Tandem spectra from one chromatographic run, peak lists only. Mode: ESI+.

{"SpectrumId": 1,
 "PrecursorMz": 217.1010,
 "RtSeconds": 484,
 "peaks": [[175.096, 21], [217.101, 100]]}

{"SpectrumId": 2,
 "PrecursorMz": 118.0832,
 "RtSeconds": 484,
 "peaks": [[99.509, 2], [118.086, 100]]}

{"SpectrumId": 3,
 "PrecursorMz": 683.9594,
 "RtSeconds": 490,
 "peaks": [[115.076, 82], [148.096, 15], [166.090, 100], [177.109, 88], [218.012, 34], [239.145, 51], [333.189, 62], [337.302, 66], [386.385, 60], [433.085, 68], [464.268, 29], [478.780, 28], [505.264, 46], [529.364, 48], [571.345, 39], [632.379, 86], [641.054, 30], [645.167, 45], [648.015, 53], [655.343, 39], [665.080, 19], [681.494, 58]]}

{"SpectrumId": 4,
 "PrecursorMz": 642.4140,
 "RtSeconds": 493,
 "peaks": [[171.017, 34], [184.884, 47], [258.946, 98], [354.777, 53], [391.304, 28], [438.959, 14], [446.723, 39], [456.210, 59], [462.852, 60], [463.089, 25], [514.869, 57], [517.653, 18], [576.682, 34], [606.670, 40], [614.343, 44], [616.921, 100], [621.388, 43], [631.934, 38], [639.477, 31], [639.848, 37]]}

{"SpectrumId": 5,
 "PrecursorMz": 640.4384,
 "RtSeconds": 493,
 "peaks": [[121.085, 15], [171.008, 56], [254.216, 43], [367.711, 34], [391.307, 69], [409.377, 18], [436.821, 100], [458.788, 28], [459.769, 75], [466.375, 35], [481.251, 21], [498.810, 58], [500.391, 30], [555.369, 72], [569.627, 50], [617.005, 31], [624.647, 36], [631.433, 48]]}

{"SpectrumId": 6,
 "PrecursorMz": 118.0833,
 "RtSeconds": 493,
 "peaks": [[101.117, 21], [118.087, 100]]}

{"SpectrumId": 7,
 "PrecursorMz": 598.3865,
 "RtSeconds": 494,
 "peaks": [[85.103, 5], [89.059, 4], [133.087, 8], [143.072, 4], [164.102, 3], [177.111, 7], [210.107, 3], [221.132, 3], [305.151, 4], [320.681, 3], [421.249, 3], [422.237, 3], [461.759, 3], [507.297, 5], [587.410, 5], [587.590, 3], [587.912, 3], [588.410, 3], [595.912, 12], [596.415, 4], [596.727, 3], [598.394, 100]]}

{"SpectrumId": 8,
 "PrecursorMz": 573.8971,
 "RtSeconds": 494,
 "peaks": [[89.062, 98], [95.083, 47], [97.098, 53], [131.067, 55], [133.082, 100], [232.126, 56], [248.897, 56], [265.154, 47], [302.850, 52], [324.858, 55], [333.200, 52], [334.187, 71], [341.340, 49], [364.695, 43], [371.216, 46], [419.233, 46], [421.244, 71], [469.383, 54], [499.360, 49], [538.773, 46], [565.380, 77], [573.903, 56]]}

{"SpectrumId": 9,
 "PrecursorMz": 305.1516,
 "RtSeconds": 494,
 "peaks": [[80.949, 15], [90.107, 5], [158.972, 19], [201.872, 14], [245.882, 16], [300.905, 8], [303.226, 19], [305.153, 100]]}

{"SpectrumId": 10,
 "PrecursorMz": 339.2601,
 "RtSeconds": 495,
 "peaks": [[95.085, 100], [199.034, 92], [268.267, 65], [292.844, 74], [301.245, 34], [320.838, 41], [337.109, 71]]}

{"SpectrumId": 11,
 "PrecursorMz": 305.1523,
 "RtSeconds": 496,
 "peaks": [[137.130, 4], [162.907, 10], [204.862, 11], [220.859, 1], [220.989, 12], [223.052, 7], [244.888, 6], [245.867, 13], [256.877, 12], [305.153, 100]]}

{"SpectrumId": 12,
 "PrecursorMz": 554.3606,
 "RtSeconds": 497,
 "peaks": [[90.063, 55], [98.102, 34], [116.958, 33], [133.084, 100], [177.113, 76], [179.067, 48], [210.107, 44], [335.274, 31], [342.788, 35], [349.190, 39], [364.032, 33], [375.181, 36], [380.287, 36], [386.211, 59], [386.275, 34], [421.233, 49], [481.259, 43], [528.973, 34], [543.372, 71], [551.855, 31], [551.895, 44], [552.400, 46]]}

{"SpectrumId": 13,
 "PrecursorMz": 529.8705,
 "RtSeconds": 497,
 "peaks": [[133.084, 62], [134.095, 37], [167.167, 43], [177.108, 100], [178.113, 37], [183.208, 47], [265.161, 47], [277.152, 41], [283.173, 51], [309.183, 28], [333.181, 46], [333.229, 42], [345.880, 31], [349.195, 25], [396.355, 56], [396.724, 47], [463.245, 31], [463.678, 32], [479.242, 32], [485.340, 28], [527.391, 44], [529.867, 56]]}

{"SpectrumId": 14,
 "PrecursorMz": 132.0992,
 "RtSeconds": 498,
 "peaks": [[86.096, 92], [97.010, 100], [115.964, 59], [120.024, 82], [127.953, 54], [132.100, 64]]}

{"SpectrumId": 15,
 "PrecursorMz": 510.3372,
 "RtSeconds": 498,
 "peaks": [[85.104, 52], [111.121, 58], [113.138, 44], [169.196, 41], [177.109, 100], [188.100, 33], [195.873, 32], [197.101, 67], [221.134, 49], [241.108, 42], [283.173, 81], [297.308, 29], [300.257, 49], [326.807, 27], [358.891, 28], [377.228, 47], [413.285, 57], [426.831, 23], [467.198, 38], [494.400, 23], [494.752, 31], [499.342, 45]]}

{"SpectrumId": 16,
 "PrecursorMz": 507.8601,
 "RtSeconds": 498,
 "peaks": [[89.063, 78], [97.103, 85], [133.093, 100], [144.079, 72], [176.062, 74], [211.008, 71], [211.244, 52], [232.125, 94], [254.895, 53], [276.903, 57], [327.209, 53], [372.223, 64], [373.210, 88], [379.101, 87], [425.368, 59], [477.845, 71], [481.265, 88], [481.977, 49], [494.106, 78], [496.879, 58], [499.347, 70], [507.864, 47]]}

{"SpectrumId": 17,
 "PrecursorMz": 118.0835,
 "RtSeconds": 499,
 "peaks": [[118.087, 100]]}

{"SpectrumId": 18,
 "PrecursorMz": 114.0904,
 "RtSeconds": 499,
 "peaks": [[113.107, 32], [114.065, 25], [114.090, 100]]}

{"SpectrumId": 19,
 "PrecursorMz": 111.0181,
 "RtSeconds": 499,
 "peaks": [[99.509, 18], [99.533, 23], [100.510, 44], [101.510, 30], [108.517, 100], [108.557, 21], [108.625, 15], [109.514, 47]]}

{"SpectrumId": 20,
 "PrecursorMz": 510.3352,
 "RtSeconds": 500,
 "peaks": [[83.084, 99], [89.060, 76], [133.088, 100], [162.899, 46], [199.094, 68], [207.177, 90], [233.024, 50], [242.980, 61], [318.694, 50], [340.128, 60], [404.690, 89], [413.821, 53], [421.241, 43], [459.661, 46], [473.799, 33], [502.730, 52], [507.486, 49], [508.344, 77], [508.465, 53]]}

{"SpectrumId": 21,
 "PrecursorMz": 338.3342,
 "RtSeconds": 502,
 "peaks": [[95.086, 53], [109.098, 79], [111.113, 48], [114.086, 67], [121.110, 21], [142.120, 85], [163.048, 41], [163.147, 42], [170.161, 30], [191.183, 38], [195.102, 58], [195.169, 54], [209.118, 51], [240.246, 40], [254.264, 13], [280.305, 43], [281.086, 42], [319.368, 10], [321.286, 64], [321.320, 90], [322.313, 100]]}

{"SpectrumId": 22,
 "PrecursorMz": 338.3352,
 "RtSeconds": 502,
 "peaks": [[97.099, 22], [107.085, 28], [109.102, 24], [121.101, 38], [127.108, 25], [135.115, 22], [167.187, 25], [177.165, 29], [185.168, 29], [193.192, 24], [218.935, 27], [222.224, 20], [254.258, 29], [292.052, 26], [294.306, 26], [303.278, 30], [303.304, 30], [319.243, 32], [321.312, 100], [332.987, 30], [333.894, 27], [334.010, 25]]}

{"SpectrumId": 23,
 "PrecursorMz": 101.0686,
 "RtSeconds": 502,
 "peaks": [[100.076, 10], [101.071, 100], [101.118, 9]]}

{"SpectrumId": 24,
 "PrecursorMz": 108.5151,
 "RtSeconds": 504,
 "peaks": [[88.001, 63], [100.509, 100]]}

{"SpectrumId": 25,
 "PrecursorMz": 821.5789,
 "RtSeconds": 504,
 "peaks": [[133.081, 53], [213.131, 75], [259.949, 54], [379.952, 43], [417.276, 67], [441.958, 70], [457.104, 44], [481.877, 84], [499.139, 63], [522.795, 35], [539.797, 65], [568.484, 100], [582.604, 56], [618.562, 54], [641.562, 39], [644.585, 13], [648.575, 41], [656.907, 56], [657.376, 67], [760.982, 46], [802.727, 42], [817.688, 32]]}

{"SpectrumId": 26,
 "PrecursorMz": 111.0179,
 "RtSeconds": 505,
 "peaks": [[90.870, 10], [97.005, 100], [98.958, 72], [106.016, 29]]}

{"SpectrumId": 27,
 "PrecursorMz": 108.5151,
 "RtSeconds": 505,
 "peaks": [[108.083, 100]]}

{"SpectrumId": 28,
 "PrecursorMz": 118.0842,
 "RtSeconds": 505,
 "peaks": [[117.602, 12], [117.955, 6], [118.086, 100], [118.567, 14]]}

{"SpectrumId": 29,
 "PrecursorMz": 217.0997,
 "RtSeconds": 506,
 "peaks": [[90.975, 7], [217.101, 100]]}

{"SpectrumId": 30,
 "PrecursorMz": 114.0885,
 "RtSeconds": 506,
 "peaks": [[102.952, 26], [114.090, 100]]}

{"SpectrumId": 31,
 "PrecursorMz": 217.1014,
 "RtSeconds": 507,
 "peaks": [[83.960, 2], [141.127, 11], [170.114, 8], [176.959, 10], [217.104, 100]]}

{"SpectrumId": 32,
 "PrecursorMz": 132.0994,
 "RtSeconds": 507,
 "peaks": [[111.019, 19], [115.965, 24], [118.018, 24], [118.967, 18], [120.024, 27], [132.099, 100]]}

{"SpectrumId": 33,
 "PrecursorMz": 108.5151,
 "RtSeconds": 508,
 "peaks": [[98.011, 97], [99.512, 100]]}

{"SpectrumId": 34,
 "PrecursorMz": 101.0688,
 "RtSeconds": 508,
 "peaks": [[92.004, 13], [101.072, 100]]}

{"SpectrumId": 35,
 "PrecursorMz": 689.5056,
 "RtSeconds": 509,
 "peaks": [[107.085, 19], [190.903, 26], [286.837, 24], [305.242, 15], [306.795, 22], [331.244, 21], [364.788, 25], [520.386, 22], [521.982, 13], [537.293, 19], [549.426, 16], [584.392, 32], [595.731, 12], [643.083, 11], [645.323, 12], [661.537, 13], [664.671, 16], [670.668, 17], [674.703, 11], [687.443, 14], [687.476, 24], [689.512, 100]]}

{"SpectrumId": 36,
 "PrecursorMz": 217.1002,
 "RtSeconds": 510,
 "peaks": [[80.949, 75], [82.942, 73], [153.933, 47], [182.895, 100]]}

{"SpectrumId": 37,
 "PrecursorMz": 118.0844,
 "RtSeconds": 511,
 "peaks": [[115.525, 33], [118.087, 100]]}

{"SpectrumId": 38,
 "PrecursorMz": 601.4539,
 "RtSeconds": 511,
 "peaks": [[101.096, 100], [186.900, 82], [255.161, 89], [326.960, 39], [345.207, 90], [348.090, 33], [352.829, 53], [417.671, 18], [426.747, 72], [427.294, 67], [434.972, 49], [452.219, 38], [468.721, 31], [486.835, 75], [568.417, 74], [598.382, 56], [599.391, 44]]}

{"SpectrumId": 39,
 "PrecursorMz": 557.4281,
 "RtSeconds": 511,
 "peaks": [[175.039, 44], [211.938, 54], [257.057, 45], [277.224, 59], [282.284, 48], [284.812, 56], [313.172, 48], [342.767, 100], [422.781, 36], [463.788, 37], [512.715, 33], [539.468, 12], [540.876, 24], [553.246, 28], [554.420, 65], [554.688, 52]]}

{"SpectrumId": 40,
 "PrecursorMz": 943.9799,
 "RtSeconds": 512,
 "peaks": [[291.208, 94], [302.831, 54], [311.063, 66], [606.609, 58], [625.618, 42], [630.684, 60], [649.402, 40], [678.990, 60], [737.467, 100], [775.494, 71], [776.966, 41], [800.703, 57], [808.460, 38], [837.488, 59], [842.544, 61], [846.511, 64], [850.689, 38], [852.809, 45], [865.928, 43], [907.352, 77], [921.096, 48], [923.337, 47]]}

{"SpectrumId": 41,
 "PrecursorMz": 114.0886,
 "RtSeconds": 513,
 "peaks": [[113.068, 17], [114.028, 26], [114.091, 100]]}

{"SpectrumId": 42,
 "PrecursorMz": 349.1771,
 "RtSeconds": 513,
 "peaks": [[284.813, 70], [291.129, 80], [347.207, 100]]}

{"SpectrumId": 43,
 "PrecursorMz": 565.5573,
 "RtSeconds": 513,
 "peaks": [[105.064, 16], [134.025, 11], [137.128, 17], [142.977, 14], [184.881, 16], [238.121, 21], [240.911, 11], [281.287, 10], [282.281, 55], [282.326, 16], [283.252, 17], [283.284, 14], [309.331, 43], [310.313, 56], [311.315, 26], [322.865, 12], [327.328, 40], [402.761, 9], [500.804, 15], [547.552, 33], [563.383, 11], [565.563, 100]]}

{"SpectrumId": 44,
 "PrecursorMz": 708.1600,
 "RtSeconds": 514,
 "peaks": [[111.080, 7], [117.090, 4], [173.148, 4], [184.048, 4], [189.013, 4], [225.060, 4], [272.958, 5], [276.203, 4], [299.066, 5], [334.963, 5], [357.059, 13], [359.065, 6], [371.246, 6], [374.094, 11], [382.743, 5], [507.224, 4], [507.471, 4], [547.654, 4], [551.722, 5], [567.880, 5], [578.593, 5], [708.166, 100]]}

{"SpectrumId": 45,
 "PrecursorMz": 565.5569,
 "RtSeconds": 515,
 "peaks": [[154.996, 7], [197.188, 5], [239.157, 7], [281.296, 24], [282.241, 8], [282.279, 48], [283.282, 15], [286.086, 6], [293.051, 6], [299.310, 10], [300.304, 7], [309.324, 25], [310.309, 59], [311.308, 12], [311.329, 13], [322.861, 5], [327.341, 24], [336.980, 8], [400.715, 9], [452.881, 3], [452.957, 7], [565.565, 100]]}

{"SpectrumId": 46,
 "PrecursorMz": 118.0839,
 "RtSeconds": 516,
 "peaks": [[101.047, 15], [118.084, 100]]}

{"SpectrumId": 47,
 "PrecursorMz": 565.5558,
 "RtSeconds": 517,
 "peaks": [[110.074, 9], [281.212, 4], [281.293, 15], [281.848, 7], [282.175, 5], [282.277, 88], [283.282, 17], [284.810, 8], [286.968, 4], [299.310, 5], [300.303, 9], [309.283, 7], [309.321, 9], [310.311, 100], [311.307, 6], [327.330, 11], [401.270, 6], [423.761, 3], [426.760, 5], [458.833, 3], [562.460, 7], [563.503, 9]]}

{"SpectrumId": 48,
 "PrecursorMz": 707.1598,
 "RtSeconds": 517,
 "peaks": [[241.212, 14], [265.037, 11], [273.022, 12], [285.006, 14], [300.056, 8], [315.090, 10], [346.783, 8], [346.821, 15], [380.955, 14], [389.244, 11], [430.091, 13], [446.719, 13], [452.777, 9], [570.854, 9], [603.405, 12], [616.750, 9], [651.435, 9], [671.660, 11], [679.458, 8], [683.975, 9], [699.116, 22], [707.166, 100]]}

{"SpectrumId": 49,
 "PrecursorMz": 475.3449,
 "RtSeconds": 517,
 "peaks": [[189.010, 27], [196.007, 16], [208.910, 12], [225.114, 16], [228.232, 23], [258.230, 8], [322.855, 19], [332.111, 16], [347.181, 27], [398.760, 19], [472.385, 27], [473.309, 5], [475.347, 100]]}

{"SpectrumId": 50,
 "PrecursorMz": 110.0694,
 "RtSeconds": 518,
 "peaks": [[99.514, 28], [108.514, 47], [110.072, 100]]}

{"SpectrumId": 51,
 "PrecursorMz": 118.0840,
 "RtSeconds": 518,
 "peaks": [[106.517, 18], [118.087, 100]]}

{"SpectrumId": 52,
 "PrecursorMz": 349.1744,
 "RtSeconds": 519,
 "peaks": [[275.062, 61], [285.807, 100], [347.320, 71]]}

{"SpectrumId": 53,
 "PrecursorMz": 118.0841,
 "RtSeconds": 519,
 "peaks": [[118.090, 100]]}

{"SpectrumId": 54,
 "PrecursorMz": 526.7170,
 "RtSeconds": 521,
 "peaks": [[168.917, 9], [168.980, 22], [190.901, 100], [208.916, 10], [220.217, 33], [231.921, 18], [248.162, 22], [284.829, 14], [301.067, 18], [320.041, 21], [379.247, 20], [409.012, 13], [465.683, 28], [482.769, 16], [498.088, 25]]}

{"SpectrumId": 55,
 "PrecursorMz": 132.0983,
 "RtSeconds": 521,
 "peaks": [[86.096, 100], [98.960, 47], [109.020, 34], [115.965, 50], [116.967, 26], [117.956, 28], [119.955, 24], [121.152, 12], [132.100, 80]]}

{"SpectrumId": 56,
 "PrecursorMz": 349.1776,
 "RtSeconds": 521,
 "peaks": [[133.058, 9], [152.099, 11], [162.908, 10], [232.075, 15], [301.113, 9], [303.146, 8], [310.342, 9], [312.183, 8], [331.106, 10], [333.300, 14], [349.181, 100]]}

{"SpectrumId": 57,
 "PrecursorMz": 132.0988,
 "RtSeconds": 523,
 "peaks": [[86.095, 100], [88.055, 16], [100.872, 27], [110.016, 48], [111.020, 38], [112.017, 48], [132.103, 44]]}

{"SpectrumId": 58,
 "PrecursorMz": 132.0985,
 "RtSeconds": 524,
 "peaks": [[86.096, 37], [111.018, 26], [118.958, 18], [120.022, 26], [132.102, 100]]}

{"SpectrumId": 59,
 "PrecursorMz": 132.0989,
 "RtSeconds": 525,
 "peaks": [[86.095, 14], [90.057, 18], [112.014, 17], [115.961, 19], [132.101, 100]]}

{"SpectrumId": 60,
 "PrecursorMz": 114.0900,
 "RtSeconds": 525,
 "peaks": [[114.054, 28], [114.092, 100]]}

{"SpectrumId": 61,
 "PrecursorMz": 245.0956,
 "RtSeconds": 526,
 "peaks": [[124.088, 22], [187.986, 23], [189.113, 23], [215.092, 26], [245.099, 100]]}

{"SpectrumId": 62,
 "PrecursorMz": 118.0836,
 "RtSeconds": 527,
 "peaks": [[117.066, 14], [118.088, 100]]}

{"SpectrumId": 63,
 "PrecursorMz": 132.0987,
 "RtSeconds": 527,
 "peaks": [[86.097, 100], [91.007, 45], [103.050, 14], [103.065, 13], [113.015, 43], [115.965, 44], [116.972, 61], [117.959, 14]]}

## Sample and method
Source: Homo sapiens
Acquired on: maXis
This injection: material: facial skin swab; method: C18 reverse phase, ESI positive, maXis; extract: ethanol-water 1:1; clinical group: healthy
Project: Shiseido skin samples
Repository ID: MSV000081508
